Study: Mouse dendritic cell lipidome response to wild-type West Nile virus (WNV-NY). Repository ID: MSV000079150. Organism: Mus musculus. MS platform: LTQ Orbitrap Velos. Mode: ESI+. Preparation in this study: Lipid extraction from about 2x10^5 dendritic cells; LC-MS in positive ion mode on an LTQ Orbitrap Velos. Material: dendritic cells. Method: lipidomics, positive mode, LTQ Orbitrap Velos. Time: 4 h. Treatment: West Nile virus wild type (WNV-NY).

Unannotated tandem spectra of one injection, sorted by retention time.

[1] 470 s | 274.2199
138.1016 (0.03)
173.0823 (0.02)
175.1858 (0.02)
215.1964 (0.04)
229.1578 (0.04)
232.1615 (0.04)
239.2196 (0.14)
242.1332 (0.07)
246.2316 (0.07)
255.2271 (0.03)
256.3040 (0.22)
257.1273 (1.00)
257.7718 (0.03)
274.2205 (0.63)

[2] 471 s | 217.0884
107.1039 (0.16)
115.1146 (0.10)
117.0345 (0.08)
129.1002 (0.12)
133.1099 (0.10)
135.0955 (0.17)
147.1559 (0.54)
155.0750 (0.23)
157.1172 (0.10)
157.9544 (0.11)
161.0887 (1.00)
173.1026 (0.10)
175.0899 (0.18)
175.9694 (0.14)
185.0215 (0.14)
189.0095 (0.92)
189.9131 (0.07)
199.0703 (0.56)

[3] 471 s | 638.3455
216.7683 (0.03)
261.0555 (0.03)
274.2149 (0.07)
297.7523 (0.03)
317.3130 (0.03)
393.0920 (0.08)
430.8273 (0.03)
525.1876 (0.05)
526.1888 (0.28)
554.1304 (0.11)
581.2466 (0.16)
582.2517 (1.00)

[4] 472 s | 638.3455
479.2733 (0.02)
526.3560 (0.05)
536.1906 (0.07)
579.2982 (0.02)
581.1783 (0.10)
582.3080 (1.00)
583.3199 (0.05)
593.5267 (0.04)
596.1611 (0.04)
603.3445 (0.03)
620.1609 (0.04)
621.2567 (0.29)

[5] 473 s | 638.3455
434.2702 (0.03)
536.0898 (0.06)
581.3288 (0.14)
582.2971 (1.00)
583.3893 (0.09)
596.2444 (0.03)
620.4186 (0.06)
621.3526 (0.15)

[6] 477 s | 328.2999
98.9854 (1.00)
115.8981 (0.29)
121.9556 (0.29)
257.0830 (0.25)
275.2030 (0.44)
279.2339 (0.31)
296.1321 (0.53)

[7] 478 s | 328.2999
175.0299 (0.10)
184.1845 (0.07)
251.0547 (0.34)
252.0514 (0.28)
253.0263 (0.53)
265.3041 (0.17)
268.1901 (0.07)
269.1884 (0.08)
283.1972 (0.30)
292.2652 (0.23)
293.2193 (0.16)
296.2161 (0.13)
297.2221 (0.09)
300.2455 (0.07)
310.2964 (0.91)
311.2785 (1.00)
312.2502 (0.06)
319.2275 (0.07)

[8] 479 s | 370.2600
95.0866 (0.24)
131.0983 (0.22)
253.0539 (0.26)
260.0336 (0.24)
267.2099 (0.19)
267.2235 (0.20)
307.1874 (0.34)
314.1553 (1.00)
316.8176 (0.22)
328.0829 (0.54)

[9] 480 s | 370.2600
237.0751 (0.03)
254.1759 (0.09)
269.1136 (0.03)
293.2087 (0.05)
295.1572 (0.04)
307.2332 (0.14)
310.1366 (0.03)
311.2242 (0.05)
312.3048 (0.05)
314.2513 (0.12)
325.1181 (1.00)
328.2269 (0.06)
329.0768 (0.13)
334.2259 (0.04)
335.2936 (0.03)
338.1556 (0.06)
352.2283 (0.14)
353.2486 (0.18)

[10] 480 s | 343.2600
95.0867 (0.41)
109.1022 (0.37)
115.0770 (0.47)
121.1031 (0.30)
123.0812 (0.47)
123.1186 (0.31)
125.0604 (0.28)
157.0880 (0.31)
223.0544 (0.34)
240.2343 (0.31)
277.2228 (0.51)
287.0235 (0.31)
289.2252 (0.38)
297.2242 (1.00)
313.0066 (0.37)
325.0438 (0.37)
325.1005 (0.37)
326.2146 (0.27)

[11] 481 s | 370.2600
177.8036 (0.03)
195.0443 (0.03)
198.0333 (0.07)
229.7717 (0.04)
254.1841 (0.13)
281.9904 (0.03)
292.3551 (0.03)
293.1714 (0.12)
307.2212 (0.15)
312.1855 (0.09)
314.0982 (0.15)
324.3006 (0.12)
325.1682 (1.00)
328.9661 (0.23)
338.3192 (0.05)
352.2479 (0.28)
353.2284 (0.27)
357.0518 (0.03)

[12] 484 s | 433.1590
91.0551 (0.01)
98.9852 (0.01)
133.1026 (0.01)
147.1184 (0.09)
151.0168 (0.01)
159.0818 (0.01)
161.1346 (0.01)
163.0174 (0.01)
189.1654 (0.02)
215.0858 (0.01)
215.1454 (0.02)
223.0542 (0.03)
226.9888 (0.01)
244.9999 (0.18)
279.1172 (0.03)
321.0319 (0.07)
377.0954 (0.12)
433.1580 (1.00)

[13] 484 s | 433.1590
147.1150 (0.03)
159.1031 (0.03)
187.1082 (0.02)
205.0697 (0.02)
215.1553 (0.10)
223.0089 (0.09)
226.9883 (0.03)
244.9789 (0.15)
279.0772 (0.29)
321.0155 (0.39)
335.2353 (0.07)
377.1291 (1.00)
387.2351 (0.03)
388.2122 (0.12)
415.1408 (0.02)
416.3367 (0.03)

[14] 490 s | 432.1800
98.0824 (0.01)
112.9303 (0.01)
120.9948 (0.01)
147.1182 (0.03)
166.1211 (0.01)
182.1552 (0.01)
223.0543 (0.02)
234.8972 (0.01)
239.2350 (0.01)
244.9992 (0.08)
279.1169 (0.02)
293.0395 (0.01)
321.0312 (0.04)
331.1342 (0.05)
354.7061 (0.01)
377.0951 (0.07)
387.1973 (0.06)
432.1750 (1.00)

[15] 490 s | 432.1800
147.0863 (0.02)
159.1046 (0.02)
187.1472 (0.02)
193.1255 (0.02)
215.1423 (0.12)
223.0938 (0.09)
244.9935 (0.14)
279.1808 (0.31)
321.0544 (0.38)
369.3410 (0.05)
377.1493 (0.92)
378.0340 (0.02)
387.1730 (1.00)
388.0050 (0.03)
400.3152 (0.03)
414.2489 (0.05)
415.3184 (0.10)
416.4229 (0.02)

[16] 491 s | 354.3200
103.0764 (1.00)
108.0842 (0.04)
119.0711 (0.05)
163.1350 (0.08)
166.2101 (0.04)
185.8643 (0.05)
232.8008 (0.05)
285.0135 (0.24)
301.1237 (0.08)
319.1351 (0.08)

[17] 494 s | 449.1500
147.1190 (0.03)
260.9942 (0.15)
284.1337 (0.04)
310.1082 (0.04)
337.0266 (0.34)
391.1092 (0.07)
392.1149 (0.31)
393.0854 (1.00)
393.1194 (0.53)
411.9721 (0.02)
449.1435 (0.44)

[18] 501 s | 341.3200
95.0868 (0.07)
109.1023 (0.04)
135.1175 (0.05)
137.1350 (0.03)
153.1319 (0.03)
205.1962 (0.11)
207.1033 (0.07)
223.2077 (0.21)
235.0986 (0.11)
241.2190 (0.04)
251.2026 (0.08)
253.1088 (0.04)
267.1253 (0.11)
269.2136 (0.36)
287.2244 (1.00)
318.2399 (0.05)
323.2613 (0.17)
341.3197 (0.52)

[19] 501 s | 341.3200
197.1888 (0.10)
249.3057 (0.02)
253.0959 (0.10)
267.1238 (0.18)
268.2964 (0.02)
269.2038 (1.00)
270.0947 (0.06)
278.2675 (0.09)
285.1514 (0.15)
287.2191 (0.04)
295.1807 (0.04)
305.3134 (0.04)
309.1717 (0.07)
323.2695 (0.68)
324.2360 (0.06)

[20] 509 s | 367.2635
223.1480 (0.06)
261.1866 (0.06)
275.1293 (0.08)
277.1942 (0.07)
293.2495 (0.12)
294.3416 (0.07)
295.2477 (0.20)
303.1863 (0.06)
307.2790 (0.59)
309.1325 (0.23)
311.1974 (0.11)
321.2593 (0.13)
325.2303 (0.10)
331.2971 (0.16)
332.2967 (0.07)
335.2629 (0.40)
349.2976 (1.00)
350.2321 (0.22)

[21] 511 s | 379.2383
119.0830 (0.03)
175.8582 (0.03)
211.8754 (0.04)
236.1266 (0.05)
240.1846 (0.08)
246.1606 (0.05)
251.7640 (0.03)
285.1865 (0.05)
286.1912 (0.15)
298.2274 (0.36)
300.2422 (0.07)
316.2376 (0.19)
326.2231 (0.20)
339.2597 (0.03)
344.2336 (1.00)
347.1754 (0.05)
362.2442 (0.25)

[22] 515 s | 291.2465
111.0414 (0.06)
115.0472 (0.31)
161.1433 (0.08)
175.1200 (0.15)
185.1779 (0.11)
193.1860 (0.13)
199.1671 (0.10)
203.1105 (0.63)
213.2641 (0.06)
217.1370 (0.16)
221.2024 (0.07)
231.2436 (0.21)
235.1881 (0.29)
241.2423 (0.09)
245.2475 (0.11)
259.1766 (1.00)
273.2331 (0.43)
274.1966 (0.25)

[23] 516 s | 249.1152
119.1483 (0.03)
133.1079 (0.04)
141.0616 (0.05)
151.0645 (0.05)
163.0899 (0.06)
165.1395 (0.04)
175.0468 (0.06)
179.0906 (0.03)
181.1766 (0.03)
189.1021 (0.13)
191.1907 (0.05)
193.0846 (0.44)
203.1650 (0.09)
205.1905 (0.03)
207.1772 (0.08)
217.0238 (1.00)
221.1451 (0.29)
231.1028 (0.53)

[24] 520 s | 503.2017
135.0219 (0.03)
313.1232 (0.03)
315.0425 (0.17)
369.1863 (0.04)
391.0745 (0.05)
447.1379 (1.00)
503.2006 (0.77)

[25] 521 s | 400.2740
143.0117 (0.05)
170.1552 (0.24)
177.0753 (0.04)
199.0752 (0.16)
213.0566 (0.18)
214.0605 (0.21)
214.1822 (1.00)
221.1204 (0.19)
228.0509 (0.05)
260.1881 (0.05)
302.2061 (0.06)
339.3034 (0.38)
342.3018 (0.04)

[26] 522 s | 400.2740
198.9861 (0.12)
199.9956 (0.13)
214.1192 (0.39)
267.0988 (0.26)
299.1146 (0.51)
300.1195 (0.89)
319.3749 (0.10)
323.2282 (1.00)
337.3258 (0.54)
339.3451 (0.48)
354.2000 (0.17)
355.2364 (0.38)
359.3059 (0.08)
368.2354 (0.90)
382.2337 (0.60)
383.1830 (0.32)
391.4295 (0.07)
392.2271 (0.10)

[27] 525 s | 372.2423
260.3232 (0.10)
267.1728 (0.10)
281.1909 (0.09)
294.2389 (0.06)
296.2451 (0.07)
309.2665 (0.30)
312.1454 (0.07)
323.1346 (0.28)
326.2616 (0.09)
327.2804 (0.43)
330.3477 (0.09)
336.2063 (0.09)
337.2343 (0.09)
340.2202 (0.28)
353.4162 (0.06)
354.3189 (0.21)
355.2095 (1.00)
356.2013 (0.54)

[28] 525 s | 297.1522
95.0866 (0.32)
107.0866 (0.18)
109.1024 (0.21)
121.1029 (0.20)
123.1185 (0.14)
137.0979 (0.14)
179.0722 (1.00)
193.1032 (0.15)
205.1241 (0.22)
209.0828 (0.32)
233.1195 (0.40)
237.1513 (0.14)
241.0640 (0.13)
265.1461 (0.82)
279.1763 (0.15)
279.2339 (0.14)
280.2393 (0.29)
283.1566 (0.33)

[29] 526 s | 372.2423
259.1305 (0.13)
260.2108 (0.05)
267.1157 (0.08)
283.1323 (0.13)
284.0846 (0.07)
295.2074 (0.09)
309.2633 (0.25)
312.3020 (0.06)
313.1362 (0.07)
323.2630 (0.52)
327.2342 (0.52)
330.0102 (0.08)
336.2939 (0.15)
340.0684 (0.19)
354.2711 (0.52)
355.1994 (1.00)
356.0868 (0.52)
363.3013 (0.18)

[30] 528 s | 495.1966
127.0168 (0.11)
175.0173 (0.03)
179.0487 (0.10)
181.0279 (0.28)
195.0437 (0.08)
209.0597 (0.08)
227.0493 (0.05)
239.0498 (0.02)
257.0600 (0.03)
283.1124 (0.17)
313.1232 (0.46)
339.1755 (0.02)
369.1866 (0.91)
383.0690 (0.05)
439.1330 (1.00)
439.2069 (0.03)
495.1958 (0.96)

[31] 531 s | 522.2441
303.2188 (0.23)
304.0975 (0.05)
369.2768 (0.03)
431.4635 (0.04)
449.5239 (0.03)
450.4893 (0.03)
451.2304 (0.08)
464.3493 (0.03)
466.2679 (0.03)
477.3184 (0.03)
480.2087 (1.00)
480.8838 (0.02)
490.0922 (0.04)
493.1371 (0.13)
503.2997 (0.05)
504.3024 (0.09)
505.2923 (0.08)
513.6927 (0.03)

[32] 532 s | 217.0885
85.0967 (0.16)
109.0579 (0.12)
119.0654 (0.12)
133.1178 (0.39)
135.0902 (0.38)
137.0739 (0.10)
147.0932 (0.49)
155.0343 (0.20)
157.0151 (0.11)
159.0378 (0.22)
161.1593 (0.62)
173.0545 (0.12)
175.0387 (0.14)
176.0206 (0.17)
185.0770 (0.10)
189.1948 (1.00)
199.1378 (0.34)
203.0351 (0.12)

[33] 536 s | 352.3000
89.1131 (0.06)
151.9875 (0.06)
234.0999 (0.07)
263.0191 (0.07)
268.1496 (0.18)
270.0927 (0.08)
278.2916 (0.10)
282.2237 (0.54)
288.2303 (0.07)
294.2284 (0.36)
296.2759 (0.11)
307.2639 (0.35)
316.2537 (0.43)
317.1992 (0.18)
320.1899 (0.54)
322.2928 (0.07)
334.2471 (1.00)
335.1615 (0.94)

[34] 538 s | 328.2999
170.1071 (0.19)
175.1111 (0.24)
177.0029 (0.09)
182.1946 (0.06)
250.9857 (0.53)
252.1048 (0.27)
253.0801 (0.80)
254.2747 (0.07)
268.3027 (0.13)
273.2641 (0.08)
274.2802 (0.07)
282.2549 (0.06)
283.2829 (0.45)
292.3605 (0.26)
293.3540 (0.11)
296.2321 (0.09)
310.3195 (1.00)
311.2170 (0.73)

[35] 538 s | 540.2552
179.0486 (0.02)
181.0277 (0.03)
283.1123 (0.03)
313.1230 (0.10)
369.1865 (0.28)
439.1328 (0.44)
495.1957 (1.00)

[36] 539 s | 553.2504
106.9124 (0.06)
139.1252 (0.07)
235.9318 (0.05)
313.1234 (0.07)
316.8219 (0.06)
363.7929 (0.06)
369.1841 (0.16)
439.1333 (0.24)
448.2286 (0.06)
452.9824 (0.06)
465.7166 (0.07)
484.8479 (0.06)
495.1950 (1.00)
528.7040 (0.07)

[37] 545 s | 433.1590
91.0552 (0.01)
98.9852 (0.02)
133.1024 (0.01)
147.1184 (0.09)
151.0169 (0.01)
159.0820 (0.01)
161.1340 (0.01)
163.0172 (0.01)
181.0274 (0.01)
189.1656 (0.02)
215.1452 (0.02)
223.0545 (0.03)
226.9890 (0.01)
244.9999 (0.18)
279.1174 (0.03)
321.0319 (0.07)
377.0955 (0.11)
433.1585 (1.00)

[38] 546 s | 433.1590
147.0572 (0.03)
159.0938 (0.03)
215.1140 (0.09)
223.0156 (0.12)
227.0157 (0.03)
244.9492 (0.17)
279.0750 (0.37)
321.0063 (0.42)
322.9117 (0.03)
335.2586 (0.08)
377.0969 (1.00)
378.0172 (0.02)
388.1821 (0.05)
415.3326 (0.02)

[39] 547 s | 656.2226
223.1614 (0.03)
496.1910 (0.06)
497.1696 (0.04)
508.2765 (0.02)
543.2825 (0.04)
580.5280 (0.03)
593.3850 (0.04)
599.2555 (0.17)
600.3964 (0.11)
611.1961 (1.00)
612.1359 (0.07)
623.3232 (0.03)
624.4115 (0.04)
628.8477 (0.04)
633.3587 (0.04)
638.2641 (0.17)
639.3997 (0.07)
647.3458 (0.02)

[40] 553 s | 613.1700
133.1017 (0.01)
147.1186 (0.05)
148.1220 (0.02)
149.1255 (0.01)
190.1696 (0.01)
240.0531 (0.01)
295.1139 (0.02)
395.0023 (0.02)
423.0050 (0.13)
424.0081 (0.23)
425.0096 (0.37)
499.0286 (0.01)
501.0416 (0.05)
527.0948 (0.02)
555.1013 (0.01)
556.1047 (0.11)
557.1057 (0.50)
613.1698 (1.00)

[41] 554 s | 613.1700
555.2509 (0.18)
556.2000 (1.00)
557.1011 (0.91)
557.7971 (0.04)

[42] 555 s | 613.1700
555.2455 (0.18)
556.1915 (1.00)
557.0726 (0.85)
557.8466 (0.02)

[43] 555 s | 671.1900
423.0046 (0.18)
499.0359 (0.05)
555.1005 (0.63)
556.1014 (0.03)
611.1633 (1.00)
612.1694 (0.05)

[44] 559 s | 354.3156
103.1152 (0.63)
175.1459 (0.29)
221.1102 (0.09)
249.1663 (0.10)
253.0948 (0.12)
263.2207 (0.07)
267.0833 (0.15)
281.1307 (0.11)
285.0586 (0.07)
291.1283 (0.11)
294.0898 (0.09)
308.1937 (0.17)
309.1481 (1.00)
319.0717 (0.12)
322.1107 (0.22)
323.2243 (0.73)
336.1912 (0.81)
337.2091 (0.43)

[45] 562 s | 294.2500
121.1024 (0.06)
133.1025 (0.05)
135.1182 (0.06)
147.1183 (0.04)
151.1132 (0.04)
161.1341 (0.10)
165.1290 (0.04)
170.1195 (0.04)
175.1500 (0.05)
179.1448 (0.12)
193.1605 (0.05)
196.1716 (0.07)
231.2130 (0.08)
241.1975 (0.08)
249.2239 (0.13)
259.2083 (0.21)
276.2353 (0.05)
277.2191 (1.00)

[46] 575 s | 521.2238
195.0864 (0.03)
283.2383 (0.03)
369.2461 (0.23)
411.1338 (0.03)
431.4685 (0.05)
439.2715 (0.03)
445.4066 (0.11)
449.2243 (0.59)
463.3984 (0.17)
465.0931 (1.00)
466.0779 (0.04)
467.1645 (0.13)
475.2564 (0.03)
502.4732 (0.04)
503.3518 (0.24)
504.2681 (0.13)
511.9081 (0.04)
512.9095 (0.04)

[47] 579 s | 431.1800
147.1010 (0.08)
173.0436 (0.06)
209.0598 (0.10)
210.9249 (0.05)
229.0858 (0.15)
239.1501 (0.06)
243.0682 (0.07)
318.9674 (0.47)
320.9575 (0.53)
343.1404 (0.15)
371.3164 (0.14)
375.1526 (1.00)
376.2475 (0.05)
385.3808 (0.13)
386.3253 (0.06)
399.2528 (0.05)
413.2337 (0.66)
414.2570 (0.10)

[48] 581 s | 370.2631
152.1584 (0.02)
209.1185 (0.08)
237.1145 (1.00)
251.1284 (0.03)
269.1407 (0.46)
293.1775 (0.63)
325.2039 (0.25)
328.0866 (0.05)
334.2361 (0.03)
338.1422 (0.03)
352.0297 (0.02)
353.1119 (0.51)

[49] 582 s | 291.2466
149.0876 (0.06)
151.1366 (0.09)
161.0757 (0.28)
179.0999 (0.06)
193.0787 (0.14)
203.0482 (0.05)
207.1771 (0.13)
217.1943 (0.07)
231.1782 (0.11)
233.2312 (0.05)
235.1400 (1.00)
241.1976 (0.09)
245.1868 (0.08)
255.2736 (0.10)
259.1486 (0.39)
263.2490 (0.27)
273.1926 (0.77)
274.1654 (0.27)

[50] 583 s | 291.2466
133.1009 (0.05)
161.0819 (0.24)
179.1082 (0.06)
193.1754 (0.19)
199.1010 (0.05)
203.0359 (0.17)
207.1646 (0.15)
217.1355 (0.17)
231.1769 (0.15)
235.0824 (1.00)
241.2238 (0.06)
245.2553 (0.08)
249.1579 (0.08)
259.1900 (0.42)
261.2495 (0.04)
263.1165 (0.33)
273.1703 (0.64)
274.1791 (0.30)

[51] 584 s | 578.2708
128.0488 (0.07)
192.0417 (0.02)
369.1528 (0.22)
451.1587 (0.03)
506.3361 (0.03)
520.2389 (0.23)
522.2893 (0.07)
560.2940 (1.00)
561.3321 (0.05)

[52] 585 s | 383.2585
271.2233 (0.08)
278.1959 (0.22)
281.2160 (0.11)
293.1111 (0.08)
299.2191 (0.10)
309.2855 (0.09)
323.1166 (0.08)
325.2880 (0.09)
326.2689 (0.12)
327.1278 (0.51)
328.0588 (0.10)
338.1099 (0.13)
339.0286 (0.11)
351.2477 (0.52)
352.2766 (0.10)
355.2911 (0.16)
365.1019 (1.00)
366.2679 (0.25)

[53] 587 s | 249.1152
133.0778 (0.03)
149.1973 (0.03)
161.0977 (0.09)
163.0831 (0.04)
165.1733 (0.08)
175.1800 (0.07)
179.1189 (0.08)
189.0965 (0.11)
191.1646 (0.06)
193.0367 (0.29)
203.2061 (0.08)
207.1633 (0.10)
213.2394 (0.04)
217.1141 (1.00)
217.9262 (0.04)
221.1615 (0.14)
231.1584 (0.79)
232.2048 (0.08)

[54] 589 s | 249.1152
121.1063 (0.04)
135.1491 (0.03)
147.1220 (0.04)
151.1979 (0.06)
163.1920 (0.05)
165.1463 (0.05)
175.1294 (0.06)
177.1650 (0.04)
179.1848 (0.06)
189.1945 (0.06)
191.2423 (0.05)
193.1292 (0.28)
203.1315 (0.06)
207.2245 (0.05)
217.0656 (1.00)
217.8510 (0.04)
221.1506 (0.22)
231.1687 (0.75)

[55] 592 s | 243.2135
109.0653 (0.09)
119.0370 (0.09)
121.0326 (0.18)
123.0523 (0.07)
131.0354 (0.28)
133.0226 (0.15)
135.0682 (0.16)
145.0945 (0.38)
147.0695 (0.31)
149.0542 (0.11)
159.0597 (0.56)
161.0984 (0.49)
173.0748 (1.00)
175.1288 (0.19)
187.0902 (0.93)
201.0968 (0.40)
215.1192 (0.35)
225.0800 (0.15)

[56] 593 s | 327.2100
237.1382 (0.02)
238.1339 (0.04)
239.1347 (0.08)
250.9784 (0.11)
269.1116 (0.03)
270.1442 (0.19)
271.1269 (0.62)
293.1988 (0.09)
294.1850 (0.13)
295.1718 (1.00)
309.2195 (0.03)

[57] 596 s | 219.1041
79.0917 (0.02)
95.0769 (0.03)
107.1339 (0.13)
111.1289 (0.03)
121.1157 (0.19)
123.1127 (0.11)
135.1190 (0.28)
137.1318 (0.05)
141.0405 (0.29)
145.0639 (0.12)
149.1165 (0.28)
159.0180 (0.06)
163.0220 (0.53)
173.0830 (0.03)
177.1519 (0.14)
177.9395 (0.03)
191.1034 (0.22)
201.1122 (1.00)

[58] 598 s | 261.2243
95.0408 (0.02)
121.0340 (0.05)
133.0320 (0.02)
135.0926 (0.08)
145.1011 (0.03)
147.0733 (0.07)
149.0908 (0.13)
153.0879 (0.04)
159.0787 (0.04)
161.0682 (0.07)
163.1122 (0.17)
173.0965 (0.07)
175.0742 (0.03)
177.1086 (0.07)
187.1149 (0.05)
215.1384 (0.02)
233.1900 (0.06)
243.1653 (1.00)

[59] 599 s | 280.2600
235.2375 (0.02)
245.2206 (0.06)
257.2048 (0.02)
263.2305 (0.26)
280.2566 (1.00)

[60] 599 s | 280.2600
165.1534 (0.03)
178.1294 (0.03)
179.1803 (0.02)
224.2532 (0.03)
243.1827 (0.04)
244.1928 (0.06)
245.1922 (0.36)
262.2338 (0.22)
263.2403 (1.00)

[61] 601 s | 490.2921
194.9588 (0.88)
367.3161 (0.08)
369.2488 (0.12)
409.3143 (0.09)
413.2679 (0.30)
414.2501 (0.10)
427.4081 (0.39)
434.2218 (0.11)
435.2377 (0.24)
445.2489 (0.76)
446.3504 (0.07)
455.2543 (0.44)
458.1819 (0.06)
462.4268 (0.11)
472.3330 (0.81)
473.3185 (1.00)
474.3916 (0.07)
481.1721 (0.18)

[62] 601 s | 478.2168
90.0329 (0.13)
390.1998 (0.31)
408.2118 (1.00)
472.7956 (0.19)

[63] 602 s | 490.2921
195.0053 (0.74)
279.3359 (0.07)
354.7368 (0.14)
395.3802 (0.07)
402.1254 (0.09)
413.3707 (0.24)
427.2990 (0.41)
430.1679 (0.07)
434.1268 (0.11)
435.2858 (0.14)
445.3372 (0.66)
446.1832 (0.13)
455.3206 (0.47)
458.2901 (0.16)
472.1811 (0.84)
473.2618 (1.00)
475.3183 (0.07)
481.4492 (0.11)

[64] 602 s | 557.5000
505.4366 (0.02)
522.4652 (0.04)
523.4470 (0.18)
540.4742 (0.19)
557.5008 (1.00)

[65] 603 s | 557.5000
279.3493 (0.03)
460.5497 (0.02)
501.2474 (0.03)
505.4709 (0.07)
522.5551 (0.21)
523.5106 (0.27)
539.5236 (0.04)
540.5398 (1.00)
541.5824 (0.04)

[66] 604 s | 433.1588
91.0551 (0.01)
98.9853 (0.01)
133.1026 (0.01)
147.1185 (0.09)
151.0172 (0.01)
159.0824 (0.01)
161.1342 (0.01)
163.0173 (0.01)
189.1658 (0.02)
215.1456 (0.02)
223.0545 (0.03)
226.9893 (0.01)
245.0002 (0.17)
279.1173 (0.03)
321.0322 (0.07)
377.0958 (0.11)
433.1589 (1.00)

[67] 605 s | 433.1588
147.0299 (0.03)
215.0645 (0.11)
223.0281 (0.09)
244.9155 (0.15)
271.2388 (0.02)
279.0532 (0.33)
320.9736 (0.43)
335.2333 (0.08)
377.0814 (1.00)
377.8335 (0.02)
415.0588 (0.02)

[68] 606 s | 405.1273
174.9637 (0.03)
255.0465 (0.03)
345.1065 (0.03)
349.0544 (1.00)
377.3223 (0.02)
387.2044 (0.33)
388.3462 (0.02)

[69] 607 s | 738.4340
243.1837 (0.10)
261.2801 (0.21)
278.2364 (1.00)
279.1127 (0.02)
378.2778 (0.03)
443.1868 (0.03)
461.2888 (0.90)
462.1309 (0.03)
720.6067 (0.05)
730.1893 (0.02)

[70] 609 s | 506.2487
108.0457 (0.02)
273.0314 (0.10)
349.0627 (0.05)
405.1270 (1.00)
461.1901 (0.70)
478.1601 (0.05)

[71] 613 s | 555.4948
278.2039 (0.05)
499.1114 (0.11)
500.0825 (0.02)
503.4673 (0.07)
520.4946 (0.21)
521.4948 (0.29)
538.5159 (1.00)
539.2374 (0.05)

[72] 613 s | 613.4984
147.1171 (0.15)
178.2075 (0.13)
193.0255 (0.10)
213.1360 (0.13)
275.8518 (0.12)
355.0801 (0.14)
356.0777 (0.19)
357.0718 (0.21)
358.0686 (0.21)
377.0947 (0.20)
423.0044 (0.26)
424.0107 (0.50)
425.0090 (0.95)
476.2565 (0.13)
501.2495 (0.25)
556.1051 (0.16)
557.1049 (1.00)
562.7432 (0.13)

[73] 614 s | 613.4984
221.1778 (0.03)
282.2510 (0.04)
336.3087 (0.04)
355.1378 (0.08)
356.0741 (0.06)
357.1008 (0.14)
358.1451 (0.08)
359.0846 (0.04)
433.2172 (0.03)
466.2084 (0.04)
556.1272 (0.23)
557.2811 (1.00)
558.2415 (0.18)
567.5506 (0.04)
570.1877 (0.03)
580.2473 (0.03)
595.4207 (0.14)
596.3223 (0.10)

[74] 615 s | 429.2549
98.9852 (0.12)
125.0609 (0.02)
149.0467 (0.05)
175.1133 (0.02)
208.9548 (0.04)
211.1339 (0.02)
219.1402 (1.00)
341.0209 (0.05)
359.0318 (0.18)
384.1520 (0.03)
